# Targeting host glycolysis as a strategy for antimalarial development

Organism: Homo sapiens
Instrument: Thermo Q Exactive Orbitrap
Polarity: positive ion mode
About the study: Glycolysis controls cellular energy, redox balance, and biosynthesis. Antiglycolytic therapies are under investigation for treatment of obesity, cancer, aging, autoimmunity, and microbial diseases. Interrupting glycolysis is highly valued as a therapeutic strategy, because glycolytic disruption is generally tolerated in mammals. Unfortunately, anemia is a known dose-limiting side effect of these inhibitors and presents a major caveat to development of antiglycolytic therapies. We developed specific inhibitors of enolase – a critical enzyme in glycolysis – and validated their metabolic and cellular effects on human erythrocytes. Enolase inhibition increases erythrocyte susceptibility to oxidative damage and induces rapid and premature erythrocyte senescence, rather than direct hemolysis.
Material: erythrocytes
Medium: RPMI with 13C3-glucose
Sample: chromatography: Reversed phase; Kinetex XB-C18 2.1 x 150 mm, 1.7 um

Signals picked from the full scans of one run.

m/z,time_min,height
754.890,1.12,5.6e5
770.864,1.12,5.1e5
654.955,1.12,5.1e5
301.141,1.12,4.8e5
704.875,1.12,4.5e5
838.852,1.12,4.1e5
372.977,1.12,4.1e5
484.939,1.12,4.1e5
738.916,1.12,4.0e5
718.851,1.12,3.9e5
570.994,1.12,3.2e5
171.053,1.12,3.2e5
456.938,1.12,3.1e5
315.018,1.13,5.2e7
299.044,1.13,4.6e7
283.070,1.13,1.0e7
383.005,1.13,8.7e6
398.979,1.13,6.6e6
450.993,1.13,5.2e6
367.031,1.13,4.6e6
466.967,1.13,4.2e6
534.954,1.13,2.4e6
435.019,1.13,2.2e6
287.162,1.13,2.2e6
351.057,1.13,1.5e6
482.941,1.13,1.4e6
317.115,1.13,1.3e6
659.060,1.13,1.2e6
239.162,1.13,9.4e5
727.047,1.13,9.0e5
711.074,1.13,7.2e5
207.989,1.13,6.0e5
419.045,1.13,5.4e5
192.015,1.13,5.3e5
319.012,1.13,4.7e5
86.909,1.13,4.6e5
233.079,1.13,4.4e5
566.902,1.13,4.2e5
242.079,1.13,4.0e5
213.075,1.13,4.0e5
675.034,1.13,3.7e5
245.079,1.13,3.5e5
440.964,1.13,3.2e5
277.062,1.14,3.0e8
261.088,1.14,1.2e8
170.033,1.14,5.8e6
575.099,1.14,4.5e6
591.073,1.14,3.9e6
537.143,1.14,3.4e6
222.988,1.14,3.0e6
559.125,1.14,2.9e6
207.014,1.14,2.8e6
553.117,1.14,2.1e6
521.169,1.14,1.9e6
643.086,1.14,1.3e6
281.056,1.14,9.3e5
191.040,1.14,8.7e5
543.151,1.14,8.6e5
627.112,1.14,8.2e5
835.179,1.14,7.7e5
192.999,1.14,7.4e5
152.022,1.14,6.0e5
265.112,1.14,5.8e5
69.265,1.14,5.8e5
819.205,1.14,4.7e5
198.124,1.14,3.8e5
99.092,1.14,3.7e5
302.115,1.14,3.5e5
104.108,1.15,1.5e7
515.161,1.15,1.3e7
499.187,1.15,8.8e6
185.032,1.15,6.4e6
715.303,1.15,6.3e6
175.119,1.15,5.6e6
737.286,1.15,5.1e6
753.259,1.15,2.0e6
179.129,1.15,2.0e6
114.067,1.15,1.8e6
136.048,1.15,1.4e6
154.059,1.15,1.3e6
775.242,1.15,1.3e6
813.197,1.15,9.6e5
797.223,1.15,8.8e5
185.129,1.15,8.7e5
759.267,1.15,8.6e5
413.218,1.15,7.0e5
292.017,1.15,6.3e5
151.048,1.15,6.3e5
187.031,1.15,5.0e5
110.072,1.15,4.7e5
239.106,1.16,5.0e8
477.205,1.16,6.7e7
130.050,1.16,4.8e7
385.175,1.16,2.3e7
162.113,1.16,1.7e7
90.056,1.16,9.9e6
133.061,1.16,5.9e6
106.050,1.16,4.9e6
148.080,1.16,4.2e6
169.059,1.16,4.0e6
296.066,1.16,3.1e6
240.104,1.16,3.0e6
371.159,1.16,2.3e6
76.040,1.16,1.9e6
407.157,1.16,1.4e6
280.092,1.16,1.4e6
371.196,1.16,1.3e6
88.040,1.16,9.1e5
214.059,1.16,9.0e5
87.056,1.16,8.7e5
155.043,1.16,6.4e5
93.066,1.16,6.2e5
171.017,1.16,5.7e5
147.070,1.16,5.1e5
138.054,1.16,4.8e5
152.038,1.16,4.5e5
115.965,1.16,4.5e5
344.149,1.16,4.2e5
769.221,1.16,3.5e5
152.032,1.16,3.4e5
221.095,1.16,3.1e5
132.077,1.17,1.7e8
156.042,1.17,1.7e7
140.068,1.17,9.1e6
120.066,1.17,8.8e6
146.118,1.17,7.5e6
133.080,1.17,7.5e6
258.110,1.17,7.3e6
129.066,1.17,6.2e6
84.045,1.17,6.2e6
176.103,1.17,3.6e6
159.077,1.17,3.2e6
102.056,1.17,2.5e6
133.074,1.17,1.9e6
370.164,1.17,1.8e6
101.072,1.17,1.4e6
184.074,1.17,1.4e6
242.642,1.17,1.3e6
86.061,1.17,1.3e6
530.116,1.17,1.2e6
358.164,1.17,7.4e5
230.114,1.17,7.1e5
533.125,1.17,5.7e5
198.085,1.17,5.5e5
323.145,1.17,4.7e5
113.071,1.17,4.5e5
348.111,1.17,4.0e5
166.053,1.17,3.9e5
118.087,1.18,1.8e8
79.022,1.18,3.8e7
206.063,1.18,3.4e7
203.053,1.18,3.0e7
222.037,1.18,1.2e7
219.027,1.18,1.1e7
386.126,1.18,2.9e6
160.097,1.18,2.6e6
370.176,1.18,2.5e6
249.156,1.18,2.3e6
389.136,1.18,1.7e6
444.162,1.18,1.6e6
328.585,1.18,1.5e6
383.116,1.18,1.5e6
441.152,1.18,1.4e6
417.056,1.18,1.3e6
146.081,1.18,1.3e6
531.124,1.18,1.2e6
126.022,1.18,1.1e6
320.599,1.18,1.0e6
257.147,1.18,9.6e5
329.585,1.18,9.5e5
224.035,1.18,8.6e5
297.013,1.18,8.3e5
293.085,1.18,8.3e5
299.567,1.18,8.2e5
420.066,1.18,7.9e5
299.020,1.18,7.9e5
296.010,1.18,7.8e5
301.073,1.18,7.6e5
330.090,1.18,7.5e5
294.004,1.18,7.2e5
119.084,1.18,6.6e5
279.047,1.18,5.9e5
177.164,1.18,5.8e5
300.568,1.18,5.7e5
238.553,1.18,5.6e5
319.094,1.18,5.5e5
191.103,1.18,5.1e5
322.104,1.18,4.6e5
163.978,1.18,4.4e5
371.102,1.18,3.5e5
331.090,1.18,3.5e5
328.080,1.18,3.2e5
116.071,1.19,8.7e7
70.066,1.19,6.8e6
138.055,1.19,4.7e6
83.061,1.19,1.9e6
354.169,1.19,1.3e6
85.029,1.19,8.4e5
201.108,1.19,8.3e5
263.074,1.19,7.8e5
